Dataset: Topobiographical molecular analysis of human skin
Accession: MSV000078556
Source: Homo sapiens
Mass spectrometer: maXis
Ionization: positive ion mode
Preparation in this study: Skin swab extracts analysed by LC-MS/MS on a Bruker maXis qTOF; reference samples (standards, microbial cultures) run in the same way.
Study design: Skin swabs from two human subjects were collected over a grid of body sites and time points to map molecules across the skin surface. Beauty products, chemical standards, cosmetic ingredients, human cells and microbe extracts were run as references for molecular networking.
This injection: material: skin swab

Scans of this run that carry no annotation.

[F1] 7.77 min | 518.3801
Peak | ProductMz | int
1 | 125.0930 | 15
2 | 177.0911 | 12
3 | 227.1253 | 60
4 | 228.1284 | 8
5 | 245.1366 | 80
6 | 246.1365 | 15
7 | 309.2737 | 24
8 | 310.2834 | 21
9 | 313.2717 | 89
10 | 314.2732 | 34
11 | 315.2839 | 12
12 | 377.1868 | 8
13 | 482.3575 | 13
14 | 483.3655 | 100
15 | 484.3685 | 32
16 | 503.3990 | 10
17 | 504.3868 | 9
18 | 515.3689 | 9

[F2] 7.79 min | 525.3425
Peak | ProductMz | int
1 | 95.0884 | 10
2 | 106.0789 | 7
3 | 135.1166 | 9
4 | 141.1661 | 8
5 | 147.1165 | 7
6 | 152.1505 | 8
7 | 165.0934 | 8
8 | 177.1064 | 11
9 | 257.2451 | 9
10 | 285.2852 | 8
11 | 286.2835 | 8
12 | 311.1704 | 8
13 | 479.3939 | 11
14 | 480.3882 | 8
15 | 483.3377 | 8
16 | 508.3714 | 8
17 | 522.2105 | 9
18 | 523.3569 | 100

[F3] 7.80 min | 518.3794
Peak | ProductMz | int
1 | 123.1171 | 5
2 | 171.1010 | 9
3 | 177.0886 | 16
4 | 227.1257 | 78
5 | 228.1273 | 10
6 | 243.1226 | 7
7 | 245.1360 | 100
8 | 246.1391 | 18
9 | 254.1960 | 5
10 | 309.2772 | 6
11 | 313.2716 | 100
12 | 314.2746 | 29
13 | 481.3508 | 8
14 | 482.3445 | 7
15 | 483.3675 | 44
16 | 484.3704 | 10
17 | 485.3710 | 5
18 | 516.3717 | 6

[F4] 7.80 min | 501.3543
Peak | ProductMz | int
1 | 107.0846 | 14
2 | 125.0931 | 23
3 | 171.0984 | 24
4 | 227.1253 | 100
5 | 228.1304 | 19
6 | 239.2381 | 8
7 | 243.1216 | 13
8 | 245.1374 | 83
9 | 246.1383 | 16
10 | 313.2722 | 98
11 | 314.2761 | 16
12 | 449.3435 | 9
13 | 467.3718 | 10
14 | 481.3459 | 14
15 | 482.3501 | 10
16 | 483.3685 | 53
17 | 484.3641 | 18
18 | 485.3689 | 10

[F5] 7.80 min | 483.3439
Peak | ProductMz | int
1 | 153.0493 | 54
2 | 153.0887 | 49
3 | 189.0214 | 56
4 | 191.1457 | 54
5 | 209.1078 | 54
6 | 227.1284 | 98
7 | 269.8609 | 61
8 | 283.1734 | 49
9 | 292.8125 | 49
10 | 294.2124 | 56
11 | 351.2198 | 49
12 | 357.1541 | 56
13 | 395.3873 | 59
14 | 436.3239 | 51
15 | 443.1613 | 63
16 | 466.3743 | 100
17 | 480.4830 | 49
18 | 481.3496 | 90

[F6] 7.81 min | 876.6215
Peak | ProductMz | int
1 | 113.0939 | 44
2 | 117.0564 | 37
3 | 125.0971 | 37
4 | 133.0845 | 63
5 | 136.0889 | 42
6 | 147.1116 | 49
7 | 255.1701 | 39
8 | 337.0884 | 40
9 | 353.2100 | 39
10 | 354.2256 | 40
11 | 429.2554 | 39
12 | 464.3222 | 40
13 | 517.4485 | 44
14 | 541.3810 | 39
15 | 566.3986 | 44
16 | 859.6251 | 100
17 | 873.5535 | 46
18 | 874.5990 | 49

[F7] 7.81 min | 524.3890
Peak | ProductMz | int
1 | 117.0672 | 17
2 | 141.1093 | 20
3 | 209.0733 | 20
4 | 210.1239 | 23
5 | 211.0905 | 33
6 | 229.0665 | 20
7 | 239.1133 | 19
8 | 243.2785 | 23
9 | 266.1018 | 18
10 | 343.1295 | 24
11 | 365.1792 | 20
12 | 479.3958 | 35
13 | 480.4046 | 18
14 | 482.0226 | 21
15 | 519.7621 | 19
16 | 521.2065 | 47
17 | 521.3444 | 100
18 | 522.3444 | 55

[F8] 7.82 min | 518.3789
Peak | ProductMz | int
1 | 123.0783 | 15
2 | 125.0955 | 10
3 | 177.0885 | 22
4 | 178.0904 | 14
5 | 227.1253 | 96
6 | 228.1278 | 28
7 | 243.1196 | 37
8 | 244.1243 | 11
9 | 245.1363 | 78
10 | 246.1362 | 16
11 | 313.2706 | 80
12 | 314.2736 | 33
13 | 481.3494 | 100
14 | 482.3588 | 35
15 | 483.3631 | 98
16 | 484.3683 | 28
17 | 485.3732 | 9
18 | 515.3636 | 11

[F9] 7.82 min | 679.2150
Peak | ProductMz | int
1 | 337.1031 | 41
2 | 338.1041 | 11
3 | 339.1102 | 4
4 | 365.1342 | 100
5 | 366.1360 | 13
6 | 677.4480 | 3

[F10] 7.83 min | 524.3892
Peak | ProductMz | int
1 | 100.0466 | 12
2 | 127.1154 | 14
3 | 133.1066 | 18
4 | 137.1323 | 13
5 | 185.1084 | 14
6 | 195.1299 | 12
7 | 245.1364 | 13
8 | 253.1763 | 12
9 | 283.1767 | 13
10 | 311.1650 | 22
11 | 384.9665 | 13
12 | 479.3882 | 14
13 | 480.9624 | 13
14 | 497.4078 | 18
15 | 521.2129 | 28
16 | 521.3443 | 100
17 | 522.2114 | 28
18 | 522.3472 | 86

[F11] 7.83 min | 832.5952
Peak | ProductMz | int
1 | 106.9632 | 56
2 | 117.0929 | 46
3 | 129.0414 | 48
4 | 135.0796 | 56
5 | 145.0977 | 48
6 | 177.1131 | 46
7 | 191.1457 | 50
8 | 199.1272 | 50
9 | 263.0876 | 58
10 | 337.1015 | 76
11 | 449.2507 | 52
12 | 486.3711 | 48
13 | 521.3446 | 70
14 | 522.3527 | 80
15 | 523.3611 | 100
16 | 690.3852 | 64
17 | 694.9270 | 48
18 | 829.5497 | 62

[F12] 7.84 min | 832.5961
Peak | ProductMz | int
1 | 125.0882 | 38
2 | 133.0859 | 64
3 | 203.0572 | 34
4 | 227.0608 | 59
5 | 227.1389 | 39
6 | 228.1273 | 36
7 | 235.2095 | 49
8 | 353.2159 | 39
9 | 357.3344 | 43
10 | 365.1411 | 69
11 | 376.3033 | 36
12 | 429.2841 | 41
13 | 476.3690 | 39
14 | 521.3426 | 80
15 | 523.3588 | 100
16 | 524.4092 | 38
17 | 815.5958 | 66
18 | 816.6126 | 39

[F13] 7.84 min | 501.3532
Peak | ProductMz | int
1 | 97.0991 | 12
2 | 107.0799 | 6
3 | 109.0985 | 7
4 | 125.0943 | 10
5 | 171.0999 | 5
6 | 227.1259 | 51
7 | 228.1295 | 8
8 | 229.1303 | 7
9 | 239.2369 | 6
10 | 245.1344 | 33
11 | 246.1354 | 10
12 | 313.2707 | 36
13 | 314.2738 | 7
14 | 483.3672 | 100
15 | 484.3690 | 56
16 | 484.5356 | 6
17 | 485.3704 | 8
18 | 501.3464 | 6

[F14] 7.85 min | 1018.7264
Peak | ProductMz | int
1 | 125.0926 | 13
2 | 171.1035 | 11
3 | 196.1003 | 10
4 | 205.0766 | 9
5 | 227.1275 | 29
6 | 245.1351 | 14
7 | 313.2729 | 26
8 | 483.3683 | 37
9 | 484.3630 | 14
10 | 501.3847 | 20
11 | 502.3790 | 17
12 | 518.4000 | 40
13 | 519.4091 | 19
14 | 521.3424 | 13
15 | 522.3470 | 9
16 | 523.3559 | 100
17 | 524.3571 | 15
18 | 1008.0865 | 10

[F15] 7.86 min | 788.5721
Peak | ProductMz | int
1 | 111.1172 | 18
2 | 133.0859 | 21
3 | 177.1078 | 23
4 | 184.0738 | 18
5 | 191.0220 | 20
6 | 223.0938 | 21
7 | 265.1652 | 22
8 | 293.1289 | 20
9 | 313.3088 | 19
10 | 314.3028 | 19
11 | 337.1081 | 37
12 | 366.1422 | 36
13 | 367.1688 | 21
14 | 411.2215 | 22
15 | 507.2464 | 23
16 | 653.0818 | 21
17 | 771.5773 | 100
18 | 772.5820 | 43

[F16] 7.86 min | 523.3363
Peak | ProductMz | int
1 | 107.0845 | 15
2 | 133.0790 | 21
3 | 171.1302 | 17
4 | 195.0743 | 20
5 | 240.0949 | 17
6 | 245.1396 | 17
7 | 246.1428 | 19
8 | 247.1295 | 15
9 | 276.1482 | 16
10 | 283.1767 | 18
11 | 312.2548 | 15
12 | 337.0942 | 20
13 | 474.3880 | 21
14 | 479.3983 | 17
15 | 480.4741 | 19
16 | 516.2957 | 18
17 | 521.2116 | 100
18 | 521.3431 | 17

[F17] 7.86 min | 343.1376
Peak | ProductMz | int
1 | 105.0313 | 50
2 | 106.0388 | 11
3 | 138.1259 | 5
4 | 163.0733 | 100
5 | 164.0779 | 10
6 | 193.1547 | 5
7 | 203.1819 | 5
8 | 236.9918 | 5
9 | 249.0491 | 7
10 | 268.1325 | 5
11 | 328.3142 | 5
12 | 341.2711 | 6
13 | 341.2941 | 5

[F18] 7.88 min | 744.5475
Peak | ProductMz | int
1 | 111.1173 | 19
2 | 117.0930 | 20
3 | 133.0844 | 63
4 | 137.0951 | 22
5 | 159.1397 | 22
6 | 171.2032 | 27
7 | 192.9449 | 20
8 | 221.1412 | 30
9 | 345.2171 | 21
10 | 377.2876 | 21
11 | 433.3058 | 19
12 | 483.3612 | 23
13 | 483.3943 | 37
14 | 486.2923 | 21
15 | 523.4037 | 19
16 | 727.5530 | 100
17 | 728.5601 | 70
18 | 729.5620 | 21

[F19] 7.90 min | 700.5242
Peak | ProductMz | int
1 | 95.0865 | 18
2 | 118.0977 | 17
3 | 133.0836 | 18
4 | 177.1074 | 33
5 | 185.1436 | 17
6 | 240.9090 | 17
7 | 269.2798 | 18
8 | 313.3027 | 32
9 | 353.2137 | 28
10 | 357.3355 | 22
11 | 460.2740 | 18
12 | 589.8016 | 17
13 | 646.5139 | 17
14 | 683.4706 | 18
15 | 683.5266 | 100
16 | 684.5264 | 28
17 | 685.5336 | 18
18 | 697.4636 | 23

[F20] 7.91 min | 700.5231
Peak | ProductMz | int
1 | 163.0730 | 45
2 | 177.1123 | 31
3 | 213.1144 | 17
4 | 237.1068 | 20
5 | 257.1101 | 18
6 | 281.1729 | 27
7 | 283.1768 | 21
8 | 337.1025 | 18
9 | 343.1499 | 27
10 | 377.1939 | 45
11 | 389.2738 | 18
12 | 445.2347 | 21
13 | 459.2718 | 24
14 | 508.8374 | 19
15 | 669.4521 | 23
16 | 683.5278 | 100
17 | 684.5323 | 21
18 | 698.4565 | 21

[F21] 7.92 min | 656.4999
Peak | ProductMz | int
1 | 115.0559 | 21
2 | 122.1022 | 19
3 | 133.0826 | 18
4 | 147.0778 | 18
5 | 175.1327 | 21
6 | 337.0984 | 27
7 | 339.1097 | 22
8 | 358.3424 | 28
9 | 381.2290 | 20
10 | 399.8194 | 21
11 | 415.2463 | 18
12 | 456.3752 | 19
13 | 619.4246 | 18
14 | 639.5027 | 100
15 | 640.5060 | 49
16 | 650.9600 | 19
17 | 654.4302 | 30
18 | 654.5767 | 18

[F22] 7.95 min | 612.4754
Peak | ProductMz | int
1 | 105.0330 | 13
2 | 178.1131 | 10
3 | 221.1373 | 10
4 | 222.1357 | 16
5 | 265.1600 | 12
6 | 269.2798 | 19
7 | 295.1902 | 15
8 | 313.3082 | 15
9 | 314.2288 | 10
10 | 357.3299 | 30
11 | 371.2271 | 27
12 | 401.2199 | 10
13 | 462.1911 | 11
14 | 552.4445 | 10
15 | 595.4756 | 100
16 | 596.4742 | 41
17 | 597.4792 | 21
18 | 610.4375 | 16

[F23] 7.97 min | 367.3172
Peak | ProductMz | int
1 | 91.0511 | 3
2 | 105.0684 | 5
3 | 143.0841 | 3
4 | 145.0985 | 5
5 | 301.2862 | 3
6 | 365.1341 | 100

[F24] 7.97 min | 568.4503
Peak | ProductMz | int
1 | 97.0996 | 9
2 | 177.0869 | 15
3 | 177.1097 | 13
4 | 221.1281 | 9
5 | 265.1578 | 15
6 | 271.2442 | 9
7 | 313.3068 | 16
8 | 327.2012 | 31
9 | 329.1964 | 10
10 | 347.2444 | 10
11 | 358.3424 | 9
12 | 385.1248 | 11
13 | 421.3463 | 9
14 | 536.9907 | 9
15 | 551.4490 | 100
16 | 552.4510 | 72
17 | 553.4458 | 10
18 | 565.4338 | 11

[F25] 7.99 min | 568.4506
Peak | ProductMz | int
1 | 123.0884 | 6
2 | 133.0855 | 19
3 | 146.0741 | 7
4 | 177.1114 | 17
5 | 197.1180 | 7
6 | 211.0993 | 6
7 | 221.1365 | 10
8 | 265.1617 | 8
9 | 313.3119 | 15
10 | 314.3116 | 11
11 | 327.2014 | 21
12 | 357.3356 | 13
13 | 358.3413 | 11
14 | 463.3988 | 10
15 | 511.4556 | 7
16 | 551.4485 | 100
17 | 552.4514 | 54
18 | 553.4520 | 10

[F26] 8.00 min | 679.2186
Peak | ProductMz | int
1 | 103.0518 | 4
2 | 178.0761 | 3
3 | 187.1102 | 4
4 | 223.1058 | 3
5 | 257.1366 | 3
6 | 261.1372 | 3
7 | 313.2535 | 3
8 | 335.1863 | 3
9 | 337.0579 | 3
10 | 337.1039 | 57
11 | 338.1039 | 14
12 | 339.1045 | 3
13 | 365.1345 | 100
14 | 366.1355 | 21
15 | 367.1370 | 3
16 | 465.2782 | 3
17 | 676.4990 | 5
18 | 677.4614 | 7

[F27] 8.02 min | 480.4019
Peak | ProductMz | int
1 | 105.0302 | 8
2 | 125.1349 | 4
3 | 133.0827 | 27
4 | 141.1127 | 12
5 | 177.0885 | 27
6 | 177.1094 | 13
7 | 178.0866 | 5
8 | 239.1464 | 40
9 | 240.1524 | 10
10 | 269.2846 | 7
11 | 283.1834 | 5
12 | 313.3098 | 9
13 | 341.2666 | 9
14 | 357.3326 | 5
15 | 447.3817 | 5
16 | 463.3961 | 100
17 | 464.3990 | 29
18 | 465.4052 | 13

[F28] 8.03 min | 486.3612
Peak | ProductMz | int
1 | 95.0891 | 68
2 | 111.0460 | 60
3 | 124.0741 | 48
4 | 128.0676 | 73
5 | 141.1148 | 68
6 | 156.0921 | 53
7 | 175.1143 | 90
8 | 194.0815 | 50
9 | 212.2533 | 60
10 | 214.1286 | 60
11 | 270.1287 | 65
12 | 313.2714 | 73
13 | 445.1096 | 50
14 | 453.3516 | 100
15 | 466.3839 | 68
16 | 467.3904 | 53
17 | 484.0763 | 63
18 | 484.4570 | 98

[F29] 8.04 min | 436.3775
Peak | ProductMz | int
1 | 125.1328 | 5
2 | 133.0842 | 21
3 | 151.1003 | 6
4 | 155.1760 | 9
5 | 163.0688 | 6
6 | 177.1095 | 17
7 | 183.2091 | 6
8 | 188.1450 | 7
9 | 195.1224 | 62
10 | 196.1227 | 9
11 | 199.1076 | 6
12 | 218.9942 | 6
13 | 252.0420 | 6
14 | 264.0755 | 6
15 | 419.3722 | 100
16 | 420.2779 | 6
17 | 420.3716 | 30
18 | 421.3536 | 8

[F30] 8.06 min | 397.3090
Peak | ProductMz | int
1 | 95.0496 | 62
2 | 98.9736 | 73
3 | 130.0575 | 59
4 | 133.0811 | 57
5 | 147.1284 | 59
6 | 175.9836 | 62
7 | 185.1328 | 65
8 | 195.1032 | 62
9 | 201.1664 | 73
10 | 215.1335 | 68
11 | 223.0939 | 59
12 | 271.0805 | 76
13 | 299.1677 | 73
14 | 378.3338 | 68
15 | 379.7477 | 76
16 | 385.2184 | 62
17 | 395.2868 | 100
18 | 395.3617 | 68

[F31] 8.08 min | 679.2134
Peak | ProductMz | int
1 | 109.0999 | 5
2 | 123.0817 | 3
3 | 209.0762 | 4
4 | 337.1020 | 76
5 | 338.1030 | 15
6 | 365.1329 | 100
7 | 365.2446 | 3
8 | 366.1374 | 33
9 | 367.1387 | 9
10 | 675.4274 | 4
11 | 677.4139 | 4

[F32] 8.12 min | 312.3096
Peak | ProductMz | int
1 | 105.0320 | 28
2 | 123.1193 | 9
3 | 142.1528 | 9
4 | 149.0588 | 100
5 | 155.0704 | 9
6 | 163.0713 | 9
7 | 171.0992 | 9
8 | 175.0381 | 9
9 | 222.1329 | 10
10 | 223.1266 | 9
11 | 246.0806 | 9
12 | 253.2492 | 10
13 | 268.0644 | 11
14 | 271.2672 | 9
15 | 277.1834 | 10
16 | 290.1786 | 11
17 | 310.1368 | 10
18 | 310.3068 | 15

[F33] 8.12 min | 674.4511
Peak | ProductMz | int
1 | 175.0933 | 20
2 | 213.1094 | 27
3 | 227.1259 | 64
4 | 228.1281 | 16
5 | 313.2719 | 12
6 | 337.1043 | 23
7 | 365.1349 | 58
8 | 383.2043 | 72
9 | 384.1998 | 12
10 | 401.2128 | 100
11 | 402.2244 | 24
12 | 469.3501 | 36
13 | 470.3561 | 12
14 | 483.3648 | 38
15 | 484.3730 | 17
16 | 639.4454 | 93
17 | 640.4530 | 28
18 | 657.4479 | 21

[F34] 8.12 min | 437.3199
Peak | ProductMz | int
1 | 107.0826 | 47
2 | 109.0647 | 47
3 | 119.0872 | 53
4 | 149.0985 | 47
5 | 159.1102 | 96
6 | 171.0238 | 51
7 | 181.1884 | 51
8 | 195.1172 | 49
9 | 197.0929 | 49
10 | 197.1264 | 49
11 | 215.1744 | 76
12 | 219.2002 | 53
13 | 222.1388 | 51
14 | 234.0919 | 62
15 | 235.0542 | 49
16 | 251.1591 | 51
17 | 391.3432 | 100
18 | 405.2365 | 51

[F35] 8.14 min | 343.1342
Peak | ProductMz | int
1 | 105.0322 | 41
2 | 106.0318 | 7
3 | 107.9608 | 8
4 | 162.9571 | 5
5 | 163.0734 | 100
6 | 164.0772 | 22
7 | 170.1149 | 7
8 | 172.0158 | 6
9 | 191.0386 | 6
10 | 192.0649 | 7
11 | 288.7038 | 5
12 | 307.3140 | 6
13 | 324.2354 | 7
14 | 325.2278 | 7
15 | 341.1106 | 5

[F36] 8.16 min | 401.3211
Peak | ProductMz | int
1 | 115.0581 | 27
2 | 121.0981 | 28
3 | 125.0037 | 30
4 | 131.0843 | 27
5 | 134.9987 | 33
6 | 137.0950 | 30
7 | 137.1333 | 35
8 | 142.0864 | 44
9 | 151.1075 | 27
10 | 155.0778 | 28
11 | 161.0956 | 28
12 | 169.1206 | 28
13 | 174.0976 | 30
14 | 241.1836 | 28
15 | 291.2658 | 100
16 | 292.2676 | 69
17 | 383.3294 | 64
18 | 399.3069 | 44

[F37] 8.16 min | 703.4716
Peak | ProductMz | int
1 | 133.0871 | 6
2 | 163.0722 | 12
3 | 211.1309 | 4
4 | 227.1274 | 7
5 | 239.1255 | 4
6 | 338.1076 | 4
7 | 343.1532 | 5
8 | 365.1337 | 100
9 | 366.1390 | 13
10 | 397.3466 | 4
11 | 416.2361 | 4
12 | 483.3614 | 5
13 | 505.3632 | 5
14 | 665.4576 | 5
15 | 700.4905 | 7
16 | 700.5435 | 4
17 | 701.4453 | 5
18 | 701.6192 | 9

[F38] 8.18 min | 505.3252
Peak | ProductMz | int
1 | 98.9855 | 71
2 | 147.0778 | 49
3 | 177.1327 | 49
4 | 183.1062 | 61
5 | 197.0732 | 56
6 | 210.0461 | 46
7 | 261.1083 | 44
8 | 297.1388 | 51
9 | 310.2660 | 51
10 | 313.2921 | 49
11 | 337.0979 | 100
12 | 400.7462 | 59
13 | 467.3568 | 83
14 | 473.1764 | 51
15 | 473.3796 | 46
16 | 502.3418 | 56
17 | 503.3411 | 71
18 | 503.4142 | 54

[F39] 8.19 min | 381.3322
Peak | ProductMz | int
1 | 105.0668 | 20
2 | 109.1009 | 26
3 | 117.0686 | 33
4 | 121.1018 | 31
5 | 123.1151 | 28
6 | 131.0832 | 20
7 | 133.1001 | 100
8 | 145.0990 | 63
9 | 147.1127 | 23
10 | 157.0995 | 23
11 | 159.1137 | 49
12 | 161.1317 | 23
13 | 185.1308 | 22
14 | 199.1469 | 20
15 | 213.1590 | 22
16 | 256.2096 | 21
17 | 261.2523 | 27
18 | 283.2403 | 23

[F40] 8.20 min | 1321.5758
Peak | ProductMz | int
1 | 177.0881 | 84
2 | 247.1201 | 37
3 | 255.1551 | 51
4 | 343.1036 | 37
5 | 377.1915 | 53
6 | 397.1444 | 50
7 | 512.2380 | 35
8 | 617.3896 | 38
9 | 745.3438 | 50
10 | 799.3818 | 56
11 | 800.4089 | 37
12 | 945.4561 | 51
13 | 946.4388 | 35
14 | 1000.5210 | 38
15 | 1314.8478 | 34
16 | 1316.6632 | 38
17 | 1317.6893 | 69
18 | 1318.6808 | 100

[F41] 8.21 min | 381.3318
Peak | ProductMz | int
1 | 105.0700 | 32
2 | 121.0976 | 50
3 | 131.0825 | 54
4 | 141.1602 | 32
5 | 145.0986 | 77
6 | 147.1146 | 32
7 | 149.1271 | 33
8 | 151.1420 | 44
9 | 159.1147 | 100
10 | 161.1284 | 46
11 | 173.1300 | 49
12 | 175.1444 | 46
13 | 177.1645 | 36
14 | 186.1323 | 32
15 | 255.2100 | 37
16 | 275.2645 | 41
17 | 287.2707 | 50
18 | 298.2536 | 33

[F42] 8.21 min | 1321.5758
Peak | ProductMz | int
1 | 177.0881 | 100
2 | 211.0096 | 38
3 | 255.1637 | 30
4 | 271.1492 | 35
5 | 359.2537 | 32
6 | 377.1948 | 24
7 | 455.8826 | 33
8 | 663.4828 | 30
9 | 745.3865 | 52
10 | 799.3664 | 25
11 | 824.4001 | 30
12 | 945.4720 | 21
13 | 945.5280 | 30
14 | 1000.4874 | 25
15 | 1199.5676 | 24
16 | 1317.6790 | 24
17 | 1319.6718 | 22

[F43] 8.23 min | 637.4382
Peak | ProductMz | int
1 | 89.0570 | 37
2 | 102.0666 | 42
3 | 113.0592 | 34
4 | 125.1327 | 36
5 | 133.0835 | 100
6 | 177.1053 | 49
7 | 210.1307 | 37
8 | 223.0968 | 42
9 | 277.1866 | 37
10 | 295.1864 | 53
11 | 319.1575 | 38
12 | 323.1944 | 34
13 | 449.2214 | 38
14 | 628.9613 | 41
15 | 629.4554 | 77
16 | 634.4403 | 59
17 | 635.4393 | 79
18 | 635.4871 | 92

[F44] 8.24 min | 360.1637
Peak | ProductMz | int
1 | 105.0318 | 22
2 | 163.0738 | 100
3 | 164.0773 | 16

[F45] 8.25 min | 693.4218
Peak | ProductMz | int
1 | 98.1033 | 29
2 | 211.0896 | 31
3 | 227.1293 | 42
4 | 228.1281 | 37
5 | 365.1335 | 32
6 | 381.2640 | 25
7 | 397.2258 | 32
8 | 398.2272 | 55
9 | 399.2281 | 32
10 | 415.2330 | 35
11 | 416.2310 | 57
12 | 417.2320 | 39
13 | 484.3674 | 67
14 | 654.4645 | 39
15 | 655.4663 | 65
16 | 656.4644 | 32
17 | 690.5015 | 28
18 | 691.4364 | 100

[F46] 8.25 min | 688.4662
Peak | ProductMz | int
1 | 97.0980 | 14
2 | 107.0839 | 7
3 | 125.0959 | 14
4 | 153.0913 | 7
5 | 227.1261 | 100
6 | 228.1299 | 16
7 | 245.1362 | 5
8 | 397.2189 | 79
9 | 398.2213 | 25
10 | 415.2314 | 72
11 | 416.2338 | 28
12 | 417.2358 | 5
13 | 483.3635 | 59
14 | 484.3699 | 26
15 | 653.4612 | 64
16 | 654.4656 | 24
17 | 655.4661 | 9
18 | 671.4612 | 7

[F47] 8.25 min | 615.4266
Peak | ProductMz | int
1 | 102.0652 | 34
2 | 111.1173 | 37
3 | 133.0867 | 100
4 | 163.1133 | 34
5 | 179.1229 | 35
6 | 243.1576 | 34
7 | 271.1852 | 35
8 | 427.2887 | 38
9 | 579.4519 | 52
10 | 586.4266 | 38
11 | 601.4678 | 41
12 | 606.9348 | 54
13 | 607.4545 | 51
14 | 607.9429 | 39
15 | 608.0178 | 41
16 | 612.3838 | 46
17 | 613.3341 | 48
18 | 613.3967 | 35

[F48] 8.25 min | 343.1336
Peak | ProductMz | int
1 | 105.0310 | 42
2 | 106.0359 | 12
3 | 141.1130 | 7
4 | 163.0736 | 100
5 | 164.0750 | 16
6 | 173.0943 | 7
7 | 235.1028 | 6
8 | 267.2771 | 6
9 | 293.1767 | 5
10 | 299.3124 | 5
11 | 301.1448 | 6
12 | 308.7131 | 8

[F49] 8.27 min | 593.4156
Peak | ProductMz | int
1 | 89.0663 | 26
2 | 102.0644 | 25
3 | 120.0850 | 24
4 | 132.0718 | 25
5 | 133.0836 | 62
6 | 134.0855 | 25
7 | 155.0976 | 24
8 | 188.1259 | 24
9 | 232.1278 | 29
10 | 265.1638 | 24
11 | 293.1766 | 24
12 | 319.1894 | 27
13 | 320.1989 | 25
14 | 335.1770 | 34
15 | 347.2740 | 26
16 | 584.9243 | 100
17 | 585.4349 | 61
18 | 591.4263 | 30

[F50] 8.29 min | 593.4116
Peak | ProductMz | int
1 | 111.1214 | 38
2 | 133.0813 | 62
3 | 134.0970 | 34
4 | 155.0951 | 33
5 | 281.1391 | 38
6 | 317.1714 | 38
7 | 365.1297 | 40
8 | 366.1284 | 31
9 | 395.1974 | 33
10 | 405.1882 | 33
11 | 409.3610 | 30
12 | 547.2858 | 36
13 | 579.4996 | 48
14 | 584.9344 | 64
15 | 587.4010 | 52
16 | 590.3924 | 34
17 | 590.6419 | 30
18 | 591.4253 | 100

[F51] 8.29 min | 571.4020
Peak | ProductMz | int
1 | 102.0681 | 19
2 | 133.0830 | 32
3 | 144.0721 | 20
4 | 177.1091 | 18
5 | 201.9821 | 21
6 | 219.1294 | 18
7 | 221.1382 | 27
8 | 295.6840 | 21
9 | 337.1000 | 18
10 | 365.1341 | 24
11 | 377.8051 | 18
12 | 424.3727 | 27
13 | 519.2770 | 19
14 | 562.9156 | 100
15 | 563.4153 | 95
16 | 563.9119 | 24
17 | 565.3438 | 18
18 | 565.3803 | 31

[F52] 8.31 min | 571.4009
Peak | ProductMz | int
1 | 117.0908 | 34
2 | 133.0827 | 70
3 | 175.0906 | 27
4 | 177.1098 | 44
5 | 211.1338 | 35
6 | 337.1038 | 62
7 | 392.7548 | 29
8 | 437.2753 | 30
9 | 537.4095 | 44
10 | 540.4838 | 29
11 | 551.4144 | 27
12 | 553.4257 | 27
13 | 553.4659 | 32
14 | 562.9131 | 100
15 | 563.4176 | 55
16 | 563.9180 | 60
17 | 565.8942 | 45
18 | 569.3122 | 56

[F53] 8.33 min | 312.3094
Peak | ProductMz | int
1 | 105.0329 | 22
2 | 107.0146 | 24
3 | 121.0630 | 22
4 | 125.0927 | 30
5 | 141.1117 | 27
6 | 148.0825 | 26
7 | 149.0580 | 100
8 | 150.0657 | 22
9 | 169.0895 | 22
10 | 179.1760 | 22
11 | 193.1492 | 28
12 | 218.0389 | 21
13 | 235.0174 | 21
14 | 267.0561 | 23
15 | 270.3084 | 26
16 | 273.2189 | 21
17 | 307.0665 | 23
18 | 310.1293 | 19

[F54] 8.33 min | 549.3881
Peak | ProductMz | int
1 | 117.0951 | 20
2 | 177.1124 | 25
3 | 188.1013 | 21
4 | 227.1248 | 64
5 | 245.1392 | 39
6 | 337.1052 | 23
7 | 341.3100 | 21
8 | 406.2454 | 26
9 | 443.2951 | 21
10 | 511.3954 | 32
11 | 512.3981 | 93
12 | 513.4086 | 21
13 | 529.3979 | 34
14 | 540.8997 | 91
15 | 541.4011 | 100
16 | 541.9055 | 27
17 | 543.3795 | 30
18 | 543.8807 | 38

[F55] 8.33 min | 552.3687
Peak | ProductMz | int
1 | 117.0736 | 11
2 | 181.0545 | 9
3 | 236.1262 | 11
4 | 247.0826 | 9
5 | 249.1119 | 10
6 | 349.1735 | 9
7 | 414.7563 | 9
8 | 415.2631 | 10
9 | 415.7575 | 10
10 | 540.8962 | 57
11 | 541.4010 | 46
12 | 541.8983 | 15
13 | 543.3813 | 29
14 | 549.3680 | 11
15 | 549.4135 | 71
16 | 549.9144 | 100
17 | 550.4185 | 36
18 | 550.5052 | 12

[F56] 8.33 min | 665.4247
Peak | ProductMz | int
1 | 101.0933 | 43
2 | 109.1020 | 74
3 | 151.0977 | 41
4 | 173.1597 | 41
5 | 189.1061 | 72
6 | 209.0791 | 41
7 | 227.1297 | 60
8 | 262.2499 | 41
9 | 341.2634 | 47
10 | 342.2681 | 41
11 | 370.2271 | 59
12 | 388.2496 | 48
13 | 437.3336 | 66
14 | 599.4181 | 57
15 | 600.4122 | 59
16 | 621.4037 | 52
17 | 626.4680 | 47
18 | 663.4673 | 100

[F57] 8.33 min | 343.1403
Peak | ProductMz | int
1 | 105.0319 | 30
2 | 106.0338 | 13
3 | 111.0418 | 6
4 | 125.0549 | 6
5 | 163.0735 | 100
6 | 164.0773 | 17
7 | 165.0882 | 7
8 | 240.2305 | 5
9 | 263.0715 | 5
10 | 323.0228 | 5
11 | 340.3665 | 6
12 | 341.1619 | 6
13 | 341.2690 | 5
14 | 341.2987 | 5

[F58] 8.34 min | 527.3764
Peak | ProductMz | int
1 | 102.0652 | 15
2 | 133.0845 | 32
3 | 151.0953 | 12
4 | 169.1904 | 13
5 | 189.1061 | 12
6 | 227.1282 | 12
7 | 340.1931 | 14
8 | 384.2262 | 13
9 | 392.7461 | 14
10 | 395.2308 | 12
11 | 510.8440 | 16
12 | 511.3941 | 18
13 | 518.8840 | 100
14 | 519.3870 | 93
15 | 519.8863 | 16
16 | 521.3644 | 86
17 | 521.8605 | 16
18 | 524.3500 | 13

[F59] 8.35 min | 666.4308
Peak | ProductMz | int
1 | 97.0643 | 51
2 | 107.0866 | 61
3 | 121.0630 | 51
4 | 125.0815 | 54
5 | 141.1306 | 51
6 | 155.0976 | 56
7 | 175.1327 | 49
8 | 201.9849 | 54
9 | 211.1309 | 54
10 | 219.0970 | 49
11 | 313.2744 | 51
12 | 337.1015 | 100
13 | 389.2458 | 51
14 | 599.2544 | 51
15 | 600.4254 | 51
16 | 621.4009 | 54
17 | 663.4890 | 73
18 | 664.4796 | 73

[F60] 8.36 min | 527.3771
Peak | ProductMz | int
1 | 125.0549 | 11
2 | 135.0727 | 12
3 | 144.0793 | 11
4 | 214.1111 | 11
5 | 314.2395 | 12
6 | 395.2134 | 13
7 | 425.3265 | 12
8 | 493.3914 | 42
9 | 494.4025 | 11
10 | 510.3859 | 13
11 | 511.3908 | 16
12 | 518.8867 | 100
13 | 519.3918 | 48
14 | 519.8962 | 21
15 | 521.3661 | 29
16 | 521.8619 | 18
17 | 524.4171 | 13
18 | 524.8599 | 13

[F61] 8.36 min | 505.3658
Peak | ProductMz | int
1 | 176.9582 | 14
2 | 177.1130 | 14
3 | 221.1357 | 16
4 | 243.1483 | 17
5 | 317.6958 | 18
6 | 347.1555 | 14
7 | 355.7840 | 18
8 | 370.7346 | 17
9 | 371.2397 | 25
10 | 373.2129 | 16
11 | 382.2196 | 14
12 | 496.8735 | 100
13 | 497.3730 | 62
14 | 497.8762 | 27
15 | 498.3726 | 30
16 | 498.8725 | 25
17 | 499.3521 | 88
18 | 499.8528 | 24

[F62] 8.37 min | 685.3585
Peak | ProductMz | int
1 | 139.0739 | 74
2 | 165.0908 | 74
3 | 193.0498 | 74
4 | 217.1444 | 81
5 | 239.0856 | 74
6 | 297.2485 | 71
7 | 341.2611 | 71
8 | 365.1299 | 74
9 | 372.2494 | 71
10 | 375.2089 | 81
11 | 392.2152 | 74
12 | 407.3563 | 74
13 | 495.3482 | 81
14 | 633.4344 | 71
15 | 651.4894 | 100
16 | 653.4479 | 100
17 | 666.4104 | 77
18 | 683.4496 | 77

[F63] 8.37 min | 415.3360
Peak | ProductMz | int
1 | 95.0824 | 46
2 | 107.0805 | 43
3 | 109.0625 | 44
4 | 129.0668 | 41
5 | 141.0621 | 39
6 | 143.0811 | 39
7 | 151.0684 | 41
8 | 163.0763 | 57
9 | 177.0872 | 70
10 | 195.1216 | 43
11 | 275.2767 | 39
12 | 281.2363 | 41
13 | 303.0835 | 39
14 | 379.2325 | 39
15 | 395.3615 | 52
16 | 397.3307 | 54
17 | 401.2231 | 100
18 | 413.2760 | 39

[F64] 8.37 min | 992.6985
Peak | ProductMz | int
1 | 144.1103 | 68
2 | 173.1519 | 59
3 | 221.1383 | 56
4 | 227.9515 | 56
5 | 290.2292 | 76
6 | 337.2404 | 62
7 | 354.2182 | 56
8 | 365.1327 | 59
9 | 369.7909 | 56
10 | 397.3466 | 59
11 | 410.2183 | 68
12 | 521.3788 | 59
13 | 525.2793 | 59
14 | 591.2559 | 62
15 | 707.0551 | 65
16 | 953.6767 | 65
17 | 989.6791 | 74
18 | 990.6824 | 100

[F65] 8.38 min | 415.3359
Peak | ProductMz | int
1 | 95.0823 | 42
2 | 105.0694 | 73
3 | 107.0837 | 58
4 | 133.1031 | 51
5 | 135.0782 | 42
6 | 147.1131 | 64
7 | 159.1140 | 84
8 | 161.1323 | 44
9 | 213.1536 | 44
10 | 223.1384 | 47
11 | 241.2022 | 49
12 | 243.2289 | 49
13 | 284.3021 | 44
14 | 296.2382 | 47
15 | 317.2743 | 45
16 | 397.3408 | 100
17 | 401.2168 | 58
18 | 413.3221 | 49

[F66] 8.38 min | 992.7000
Peak | ProductMz | int
1 | 227.1298 | 69
2 | 284.8085 | 59
3 | 285.0199 | 54
4 | 309.2479 | 67
5 | 359.2312 | 56
6 | 391.1962 | 64
7 | 413.3734 | 59
8 | 429.3996 | 51
9 | 431.3712 | 51
10 | 535.3795 | 51
11 | 541.8392 | 56
12 | 548.4028 | 56
13 | 596.3527 | 51
14 | 651.3863 | 87
15 | 769.0424 | 56
16 | 918.7661 | 54
17 | 989.7513 | 100
18 | 990.6660 | 64

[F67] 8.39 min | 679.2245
Peak | ProductMz | int
1 | 112.0813 | 3
2 | 177.0916 | 6
3 | 337.1016 | 56
4 | 338.1067 | 12
5 | 365.1353 | 100
6 | 366.1380 | 21
7 | 675.4720 | 4
8 | 676.4819 | 3
9 | 677.4606 | 3

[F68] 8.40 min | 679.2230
Peak | ProductMz | int
1 | 177.0878 | 6
2 | 337.1016 | 56
3 | 338.1071 | 14
4 | 348.2713 | 3
5 | 365.1324 | 100
6 | 366.1355 | 27
7 | 367.1375 | 7
8 | 368.1310 | 3
9 | 632.3068 | 3

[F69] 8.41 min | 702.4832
Peak | ProductMz | int
1 | 91.0549 | 8
2 | 105.0348 | 9
3 | 115.0709 | 8
4 | 115.1093 | 8
5 | 119.0914 | 8
6 | 135.0380 | 8
7 | 163.0713 | 12
8 | 226.9541 | 8
9 | 241.1003 | 9
10 | 255.2209 | 12
11 | 294.2124 | 9
12 | 365.1330 | 100
13 | 411.2325 | 10
14 | 422.4448 | 8
15 | 429.2482 | 19
16 | 452.2350 | 8
17 | 499.0143 | 9
18 | 702.4814 | 14

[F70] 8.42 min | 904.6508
Peak | ProductMz | int
1 | 117.0908 | 25
2 | 133.0818 | 66
3 | 161.0767 | 27
4 | 175.1300 | 25
5 | 201.1297 | 23
6 | 233.2287 | 25
7 | 269.7138 | 24
8 | 271.2768 | 23
9 | 298.7448 | 27
10 | 381.1746 | 24
11 | 388.3072 | 24
12 | 391.2274 | 28
13 | 397.3822 | 27
14 | 440.3030 | 25
15 | 443.2658 | 28
16 | 494.9366 | 25
17 | 887.6663 | 100
18 | 888.6763 | 41

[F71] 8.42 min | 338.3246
Peak | ProductMz | int
1 | 109.0978 | 32
2 | 123.1214 | 42
3 | 139.1098 | 58
4 | 139.1512 | 32
5 | 156.1368 | 32
6 | 184.1701 | 53
7 | 208.2175 | 30
8 | 209.1567 | 35
9 | 226.2059 | 32
10 | 240.2330 | 34
11 | 254.2530 | 55
12 | 269.2667 | 30
13 | 278.2269 | 30
14 | 282.2772 | 32
15 | 303.3016 | 51
16 | 304.3055 | 53
17 | 321.3139 | 100
18 | 322.3189 | 32

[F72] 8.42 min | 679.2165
Peak | ProductMz | int
1 | 337.1017 | 47
2 | 338.1057 | 13
3 | 365.1334 | 100
4 | 366.1357 | 27
5 | 367.1354 | 5
6 | 677.4675 | 4

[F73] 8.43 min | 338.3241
Peak | ProductMz | int
1 | 95.0864 | 34
2 | 100.0764 | 24
3 | 125.0927 | 26
4 | 137.1299 | 47
5 | 154.1261 | 26
6 | 181.1160 | 26
7 | 205.1995 | 26
8 | 212.1998 | 39
9 | 237.2232 | 27
10 | 241.2258 | 28
11 | 282.2785 | 43
12 | 303.3042 | 36
13 | 304.1435 | 28
14 | 304.2983 | 37
15 | 305.3200 | 26
16 | 319.2804 | 28
17 | 321.3120 | 100
18 | 322.3109 | 30

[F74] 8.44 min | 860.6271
Peak | ProductMz | int
1 | 111.0816 | 42
2 | 125.0904 | 34
3 | 137.0950 | 36
4 | 145.0977 | 36
5 | 175.1011 | 33
6 | 175.9888 | 37
7 | 177.1142 | 34
8 | 213.1195 | 33
9 | 223.0344 | 41
10 | 265.2527 | 42
11 | 373.1552 | 36
12 | 407.3441 | 37
13 | 439.1316 | 36
14 | 459.2764 | 58
15 | 519.3613 | 55
16 | 520.3690 | 34
17 | 843.6456 | 100
18 | 844.6353 | 42
